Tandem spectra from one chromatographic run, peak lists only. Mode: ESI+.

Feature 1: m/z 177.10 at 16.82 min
(57.935, 5%), (65.039, 2%), (77.035, 5%), (91.056, 19%), (93.067, 9%)
(94.899, 100%), (98.963, 12%), (131.086, 10%), (135.925, 100%), (149.021, 54%)
(159.077, 12%)

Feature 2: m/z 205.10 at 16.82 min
(73.028, 21%), (117.958, 52%), (121.102, 40%), (123.075, 40%), (123.081, 100%)
(126.966, 41%), (131.086, 41%), (145.103, 29%), (149.020, 44%), (160.988, 30%)

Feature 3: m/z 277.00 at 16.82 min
(79.050, 12%), (94.901, 13%), (129.883, 30%), (183.039, 71%), (193.024, 54%)
(235.168, 100%), (259.204, 42%)

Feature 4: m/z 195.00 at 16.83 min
(77.039, 54%), (89.053, 6%), (93.032, 9%), (95.049, 57%), (121.028, 59%)
(123.079, 10%), (133.078, 4%), (133.100, 4%), (136.051, 4%), (139.038, 10%)
(149.059, 43%), (163.072, 30%), (167.071, 100%), (177.088, 17%)

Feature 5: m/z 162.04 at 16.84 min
(57.934, 8%), (70.063, 9%), (73.028, 100%), (98.962, 12%), (116.074, 93%)
(144.068, 15%), (146.094, 33%), (147.105, 30%)

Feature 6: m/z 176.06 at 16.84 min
(146.092, 100%), (160.109, 52%)

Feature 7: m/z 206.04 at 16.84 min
(72.958, 100%), (73.028, 100%)

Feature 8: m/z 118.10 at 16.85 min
(55.937, 6%), (57.890, 4%), (58.066, 100%), (58.946, 4%), (59.073, 32%)
(59.930, 17%), (61.927, 24%), (71.928, 6%), (72.937, 8%), (72.941, 10%)
(76.934, 26%)

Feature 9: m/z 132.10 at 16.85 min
(61.926, 9%), (62.928, 100%), (90.903, 13%), (103.952, 52%)

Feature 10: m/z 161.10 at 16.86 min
(74.938, 5%), (77.037, 48%), (84.959, 22%), (90.048, 17%), (105.072, 6%)
(133.064, 31%), (146.085, 29%), (161.101, 100%)

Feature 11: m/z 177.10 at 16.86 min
(57.933, 12%), (59.930, 20%), (65.035, 12%), (72.938, 17%), (77.033, 9%)
(91.053, 39%), (94.897, 91%), (115.054, 8%), (121.029, 31%), (135.918, 15%)
(135.928, 80%), (149.021, 100%), (149.037, 19%)

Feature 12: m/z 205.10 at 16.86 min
(123.081, 100%)

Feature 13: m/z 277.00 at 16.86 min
(79.053, 43%), (231.131, 99%), (235.168, 100%), (261.084, 79%)

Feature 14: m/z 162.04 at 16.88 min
(57.937, 20%), (58.943, 11%), (70.067, 31%), (73.028, 100%), (116.070, 43%)
(131.074, 40%), (144.061, 14%), (146.099, 21%)

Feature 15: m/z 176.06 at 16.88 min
(92.903, 62%), (134.935, 100%), (160.109, 27%), (161.118, 18%)

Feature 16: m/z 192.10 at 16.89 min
(64.923, 25%), (117.956, 100%)

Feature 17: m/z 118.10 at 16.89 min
(55.938, 4%), (58.064, 100%), (59.073, 42%), (59.928, 11%), (59.932, 2%)
(61.926, 12%), (72.936, 28%), (76.929, 15%), (76.938, 7%), (98.961, 5%)
(99.947, 2%), (100.075, 3%)

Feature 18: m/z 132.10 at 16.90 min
(55.931, 3%), (61.928, 7%), (62.929, 100%), (72.928, 9%), (72.941, 5%)
(102.956, 11%), (103.956, 57%)

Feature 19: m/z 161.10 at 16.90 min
(117.068, 13%), (118.067, 13%), (130.059, 10%), (133.068, 10%), (145.064, 4%)
(146.083, 39%), (161.101, 100%)

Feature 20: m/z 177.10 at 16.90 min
(57.036, 3%), (59.930, 23%), (65.037, 18%), (77.041, 3%), (91.053, 7%)
(94.898, 99%), (121.036, 28%), (135.922, 100%), (149.026, 48%)

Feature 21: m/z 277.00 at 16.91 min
(57.071, 51%), (131.090, 26%), (217.190, 33%), (217.863, 100%)

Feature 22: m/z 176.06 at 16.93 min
(92.906, 66%), (93.899, 17%), (120.084, 19%), (134.922, 20%), (134.937, 100%)
(145.087, 83%)

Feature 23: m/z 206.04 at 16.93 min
(73.030, 100%)

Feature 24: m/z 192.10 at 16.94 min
(59.933, 98%), (134.096, 59%), (174.101, 100%)

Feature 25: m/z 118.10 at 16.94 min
(55.934, 9%), (58.065, 100%), (59.072, 22%), (59.930, 16%), (61.927, 21%)
(72.088, 1%), (72.938, 23%), (76.932, 21%), (89.946, 4%), (99.968, 2%)

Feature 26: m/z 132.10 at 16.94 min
(61.927, 13%), (62.929, 100%), (63.924, 5%), (71.930, 8%), (72.927, 2%)
(86.097, 11%), (90.903, 8%), (102.954, 2%), (103.956, 30%), (103.968, 9%)

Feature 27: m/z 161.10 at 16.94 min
(79.057, 27%), (91.056, 63%), (133.060, 100%), (133.098, 21%), (145.072, 14%)
(146.080, 29%)

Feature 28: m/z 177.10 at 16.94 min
(57.933, 15%), (59.929, 2%), (65.039, 3%), (91.053, 24%), (94.898, 89%)
(100.959, 10%), (128.958, 22%), (135.922, 100%), (149.021, 71%), (159.079, 16%)

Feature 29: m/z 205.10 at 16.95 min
(93.070, 36%), (115.964, 41%), (123.079, 28%), (149.021, 100%)

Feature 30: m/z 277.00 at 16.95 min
(235.169, 100%)

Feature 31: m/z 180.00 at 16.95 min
(180.096, 100%)

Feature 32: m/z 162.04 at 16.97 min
(70.066, 5%), (73.029, 100%), (84.945, 4%), (98.961, 14%), (99.965, 16%)
(116.070, 66%), (131.069, 10%), (146.098, 25%), (147.100, 3%)

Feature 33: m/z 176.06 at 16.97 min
(57.934, 84%), (93.899, 27%), (146.096, 100%), (161.119, 70%)

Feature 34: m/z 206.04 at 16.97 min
(206.103, 50%), (206.127, 100%), (206.204, 50%)

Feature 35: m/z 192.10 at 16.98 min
(63.929, 66%), (100.956, 28%), (105.071, 28%), (119.948, 90%), (147.957, 100%)
(150.967, 67%), (178.913, 73%)

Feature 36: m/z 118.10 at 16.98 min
(55.936, 4%), (58.065, 100%), (59.073, 27%), (59.926, 2%), (59.932, 8%)
(61.927, 5%), (71.930, 3%), (72.937, 15%), (76.932, 19%)

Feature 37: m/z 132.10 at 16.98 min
(61.928, 5%), (62.928, 100%), (72.935, 7%), (84.938, 4%), (89.941, 8%)
(90.901, 8%), (103.950, 5%), (103.958, 21%), (113.959, 4%)

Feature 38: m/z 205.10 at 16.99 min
(123.078, 79%), (135.123, 51%), (149.023, 100%), (170.992, 14%), (177.093, 58%)

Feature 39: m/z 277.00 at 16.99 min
(57.066, 47%), (179.109, 55%), (217.870, 61%), (259.115, 100%)

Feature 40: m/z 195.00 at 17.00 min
(65.039, 10%), (77.036, 52%), (89.060, 6%), (93.028, 12%), (95.049, 82%)
(121.026, 61%), (121.034, 27%), (135.114, 5%), (136.045, 26%), (149.060, 75%)
(163.070, 12%), (163.079, 9%), (167.070, 100%), (177.089, 11%)

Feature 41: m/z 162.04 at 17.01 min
(70.062, 15%), (73.028, 100%), (98.962, 9%), (99.968, 17%), (116.070, 25%)
(144.069, 13%), (146.092, 17%)

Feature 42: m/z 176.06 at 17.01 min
(93.902, 83%), (134.926, 100%)

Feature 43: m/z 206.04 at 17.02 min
(70.063, 100%), (73.030, 77%)

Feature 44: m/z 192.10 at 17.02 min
(59.930, 50%), (74.036, 22%), (100.960, 26%), (119.948, 29%), (160.981, 66%)
(163.143, 100%)

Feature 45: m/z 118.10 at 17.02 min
(55.054, 4%), (56.046, 1%), (58.064, 100%), (59.073, 48%), (59.929, 7%)
(61.929, 6%), (71.929, 11%), (72.938, 11%), (76.931, 29%)

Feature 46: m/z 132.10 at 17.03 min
(62.928, 100%), (72.926, 3%), (86.095, 5%), (90.903, 16%), (102.951, 6%)
(103.957, 49%), (132.097, 8%)

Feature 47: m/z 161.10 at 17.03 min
(115.053, 33%), (119.089, 33%), (133.068, 42%), (133.099, 21%), (146.084, 100%)

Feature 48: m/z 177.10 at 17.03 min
(55.935, 10%), (59.934, 12%), (79.052, 10%), (91.050, 6%), (91.059, 2%)
(94.899, 24%), (100.959, 3%), (131.086, 9%), (135.925, 100%), (149.024, 46%)
(149.039, 16%)

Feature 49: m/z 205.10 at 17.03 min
(117.957, 100%), (149.023, 75%)

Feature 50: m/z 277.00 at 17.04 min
(217.857, 100%)

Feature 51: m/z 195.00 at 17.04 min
(65.040, 20%), (67.059, 7%), (77.038, 44%), (93.033, 29%), (95.048, 81%)
(121.029, 84%), (123.084, 9%), (139.038, 14%), (149.058, 30%), (149.071, 11%)
(152.059, 7%), (152.935, 10%), (163.075, 32%), (167.069, 100%)

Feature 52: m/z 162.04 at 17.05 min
(57.936, 5%), (70.062, 13%), (70.070, 2%), (72.043, 8%), (73.027, 100%)
(99.970, 9%), (115.961, 10%), (116.071, 62%), (130.066, 5%), (147.105, 11%)

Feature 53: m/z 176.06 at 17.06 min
(58.933, 18%), (73.030, 20%), (92.905, 46%), (134.928, 41%), (146.095, 100%)

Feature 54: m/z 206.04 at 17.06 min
(146.962, 100%)

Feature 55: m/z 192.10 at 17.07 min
(101.965, 100%), (119.946, 72%), (159.966, 84%)

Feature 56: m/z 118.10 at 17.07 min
(55.938, 4%), (57.934, 10%), (58.065, 100%), (58.944, 1%), (59.072, 28%)
(59.929, 11%), (59.936, 3%), (61.928, 16%), (71.928, 12%), (72.939, 16%)
(76.933, 22%)

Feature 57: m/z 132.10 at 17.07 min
(62.929, 100%), (63.925, 2%), (72.933, 6%), (73.936, 6%), (90.905, 6%)
(103.954, 46%)

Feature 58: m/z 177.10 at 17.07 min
(65.042, 13%), (77.043, 29%), (91.051, 3%), (94.899, 41%), (100.957, 12%)
(121.023, 3%), (121.104, 9%), (135.926, 100%), (144.053, 3%), (149.023, 68%)

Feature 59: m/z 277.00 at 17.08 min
(113.060, 39%), (183.120, 100%), (217.860, 14%), (235.167, 14%), (235.854, 43%)

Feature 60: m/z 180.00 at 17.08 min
(73.029, 100%)

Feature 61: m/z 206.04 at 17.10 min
(115.053, 67%), (146.104, 100%), (160.090, 52%)

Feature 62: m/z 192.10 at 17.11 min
(59.931, 53%), (105.962, 71%), (118.943, 100%), (128.905, 52%), (133.069, 53%)

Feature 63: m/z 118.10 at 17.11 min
(55.933, 4%), (58.066, 100%), (59.072, 32%), (59.929, 12%), (61.927, 13%)
(71.928, 3%), (72.936, 14%), (76.933, 15%), (89.943, 1%)

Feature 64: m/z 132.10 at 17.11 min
(55.936, 5%), (61.927, 9%), (62.929, 100%), (62.959, 4%), (71.931, 5%)
(72.931, 5%), (72.940, 2%), (89.935, 15%), (90.901, 7%), (102.954, 7%)
(103.957, 47%)

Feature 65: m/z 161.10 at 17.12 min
(65.037, 15%), (67.058, 15%), (72.934, 16%), (77.037, 40%), (79.052, 11%)
(84.967, 23%), (91.053, 63%), (105.067, 51%), (117.070, 20%), (133.067, 100%)
(133.098, 28%), (145.074, 44%), (146.087, 11%), (161.097, 97%)

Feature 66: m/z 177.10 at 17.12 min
(57.935, 21%), (59.930, 9%), (65.041, 9%), (91.053, 42%), (93.028, 7%)
(94.899, 100%), (100.955, 18%), (115.047, 16%), (116.056, 16%), (121.028, 24%)
(121.100, 12%), (135.114, 21%), (135.928, 96%), (149.022, 73%)

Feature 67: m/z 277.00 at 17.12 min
(57.072, 12%), (67.055, 27%), (79.056, 43%), (133.102, 94%), (235.177, 100%)
(235.846, 50%)

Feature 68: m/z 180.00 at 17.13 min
(108.083, 60%), (134.101, 100%)

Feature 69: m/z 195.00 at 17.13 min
(65.040, 9%), (77.037, 43%), (93.034, 10%), (93.068, 5%), (95.048, 88%)
(107.088, 5%), (121.027, 57%), (123.077, 8%), (139.041, 10%), (149.059, 53%)
(149.132, 6%), (163.074, 41%), (167.069, 100%), (167.109, 7%)

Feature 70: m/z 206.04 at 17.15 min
(73.029, 100%), (117.065, 51%), (118.072, 68%), (146.108, 19%), (160.096, 59%)
(188.102, 32%)

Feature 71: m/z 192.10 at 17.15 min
(100.953, 69%), (117.071, 99%), (119.952, 100%)

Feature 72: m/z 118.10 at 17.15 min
(55.935, 3%), (58.065, 100%), (59.073, 22%), (59.931, 11%), (61.928, 14%)
(71.929, 2%), (72.081, 1%), (72.937, 15%), (76.929, 2%), (76.935, 5%)

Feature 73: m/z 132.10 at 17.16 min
(61.925, 13%), (62.928, 100%), (86.095, 2%), (90.904, 21%), (90.939, 9%)
(92.056, 15%), (102.952, 9%), (103.954, 35%), (103.961, 7%)

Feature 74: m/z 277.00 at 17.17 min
(93.067, 48%), (122.977, 19%), (177.020, 100%)

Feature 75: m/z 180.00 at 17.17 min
(73.032, 25%), (134.097, 100%)

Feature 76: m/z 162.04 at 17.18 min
(70.067, 28%), (72.045, 25%), (73.028, 100%), (91.053, 19%), (92.061, 16%)
(98.959, 10%), (106.076, 14%), (116.071, 71%), (130.064, 4%), (144.071, 16%)
(146.098, 12%)

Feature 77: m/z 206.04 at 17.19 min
(73.029, 21%), (117.066, 100%), (118.067, 94%), (144.083, 59%), (146.108, 30%)
(160.101, 47%), (170.105, 32%)

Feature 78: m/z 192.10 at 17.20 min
(192.079, 33%), (192.103, 67%), (192.133, 100%)

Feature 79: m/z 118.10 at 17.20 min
(55.935, 4%), (57.933, 9%), (58.065, 100%), (59.073, 19%), (59.929, 12%)
(61.929, 9%), (72.937, 11%), (76.932, 21%), (89.941, 1%)

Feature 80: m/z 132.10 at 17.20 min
(62.929, 100%), (63.927, 15%), (72.930, 6%), (72.941, 2%), (73.939, 5%)
(87.949, 4%), (103.958, 20%)

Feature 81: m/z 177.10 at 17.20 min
(57.935, 21%), (59.930, 16%), (91.053, 44%), (94.899, 100%), (95.084, 13%)
(98.962, 14%), (100.958, 32%), (117.072, 25%), (121.102, 23%), (131.087, 24%)
(135.924, 89%), (135.939, 16%), (149.022, 96%), (177.099, 12%)

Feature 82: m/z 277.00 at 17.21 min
(91.054, 100%)

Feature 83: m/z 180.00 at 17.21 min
(108.081, 100%)

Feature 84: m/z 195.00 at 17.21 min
(77.038, 51%), (93.067, 9%), (95.050, 74%), (107.081, 10%), (121.026, 61%)
(123.079, 8%), (136.051, 11%), (139.043, 9%), (149.053, 8%), (149.064, 14%)
(152.061, 7%), (163.072, 28%), (165.068, 7%), (167.070, 100%)

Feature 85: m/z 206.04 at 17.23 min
(73.031, 40%), (106.071, 32%), (116.061, 11%), (146.105, 100%), (160.100, 39%)

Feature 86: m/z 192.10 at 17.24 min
(132.088, 100%)

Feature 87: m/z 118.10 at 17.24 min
(55.053, 5%), (56.048, 5%), (58.065, 100%), (59.073, 35%), (59.931, 17%)
(61.929, 4%), (71.931, 9%), (72.936, 19%), (76.933, 30%), (89.936, 3%)

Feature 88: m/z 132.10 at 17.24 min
(61.928, 5%), (62.929, 100%), (72.937, 7%), (90.905, 6%), (103.955, 25%)

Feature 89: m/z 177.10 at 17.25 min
(57.933, 6%), (67.059, 6%), (79.057, 10%), (91.053, 12%), (93.037, 12%)
(93.069, 10%), (94.899, 100%), (98.962, 8%), (107.045, 5%), (121.033, 17%)
(131.076, 14%), (135.083, 6%), (135.925, 75%), (149.023, 23%)

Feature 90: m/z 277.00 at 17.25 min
(199.027, 100%)

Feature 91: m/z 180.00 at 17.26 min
(180.107, 100%)

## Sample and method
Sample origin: Mus musculus
Instrument: ABI Sciex 5600 TripleTOF
Preparation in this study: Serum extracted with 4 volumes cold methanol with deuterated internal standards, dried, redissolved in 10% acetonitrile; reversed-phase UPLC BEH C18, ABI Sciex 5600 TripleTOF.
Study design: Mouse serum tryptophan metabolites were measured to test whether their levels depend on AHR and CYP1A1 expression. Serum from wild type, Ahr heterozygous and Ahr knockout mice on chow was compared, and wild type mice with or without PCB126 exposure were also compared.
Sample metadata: material: serum; treatment: none (chow diet); genotype: Ahr heterozygous (Ahr+/-); chromatography: Reversed phase; ACQUITY UPLC BEH C18 (100 x 2.1mm,1.7um)
Project: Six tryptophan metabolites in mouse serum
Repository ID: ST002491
